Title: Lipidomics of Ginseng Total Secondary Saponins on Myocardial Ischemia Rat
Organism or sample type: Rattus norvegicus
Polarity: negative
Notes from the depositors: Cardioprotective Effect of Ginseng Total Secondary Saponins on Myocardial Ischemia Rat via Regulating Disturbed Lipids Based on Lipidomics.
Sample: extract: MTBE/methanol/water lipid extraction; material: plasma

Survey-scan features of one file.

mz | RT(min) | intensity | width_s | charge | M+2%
859.925 | 13.68 | 3.6e3 | 5 | 1 | -
859.360 | 13.68 | 3.6e3 | 9 | 2 | -
860.858 | 13.68 | 3.6e3 | 7 | - | -
859.999 | 13.68 | 3.5e3 | 4 | 2 | -
859.408 | 13.68 | 2.8e3 | 6 | 2 | -
860.234 | 13.68 | 2.8e3 | 6 | 3 | -
859.336 | 13.68 | 2.7e3 | 7 | 1 | -
859.383 | 13.68 | 2.6e3 | 7 | 2 | -
860.072 | 13.68 | 2.6e3 | 6 | 2 | -
859.392 | 13.68 | 2.3e3 | 8 | 2 | -
859.206 | 13.68 | 2.2e3 | 6 | 3 | -
860.058 | 13.68 | 2.2e3 | 5 | 3 | -
860.984 | 13.68 | 2.1e3 | 5 | - | -
859.284 | 13.68 | 2.1e3 | 5 | - | -
859.110 | 13.68 | 2.0e3 | 7 | 3 | -
861.371 | 13.68 | 1.7e3 | 6 | - | -
859.236 | 13.68 | 1.7e3 | 9 | - | -
860.358 | 13.68 | 1.5e3 | 14 | - | -
860.374 | 13.68 | 1.4e3 | 6 | 2 | -
705.616 | 13.70 | 4.3e3 | 6 | - | -
882.706 | 13.70 | 4.0e3 | 4 | - | -
762.514 | 13.70 | 3.7e3 | 7 | - | -
861.093 | 13.70 | 2.1e3 | 6 | 2 | -
860.323 | 13.70 | 1.5e3 | 7 | - | -
945.655 | 13.71 | 2.4e3 | 4 | - | -
876.659 | 13.71 | 1.5e3 | 10 | - | -
940.647 | 13.73 | 4.2e3 | 14 | - | -
934.642 | 13.73 | 3.8e3 | 10 | - | -
907.621 | 13.73 | 3.4e3 | 6 | - | -
1011.642 | 13.73 | 3.3e3 | 4 | - | -
909.618 | 13.73 | 2.7e3 | 6 | - | -
878.593 | 13.75 | 5.1e3 | 103 | - | -
717.478 | 13.75 | 3.3e3 | 9 | - | -
914.649 | 13.75 | 1.8e3 | 6 | - | -
716.490 | 13.75 | 1.7e3 | 10 | - | -
771.639 | 13.77 | 4.8e3 | 4 | - | -
829.559 | 13.79 | 7.6e3 | 39 | - | -
829.644 | 13.79 | 1.2e3 | 12 | - | -
695.638 | 13.80 | 2.5e3 | 5 | - | -
568.363 | 13.80 | 1.5e3 | 8 | - | -
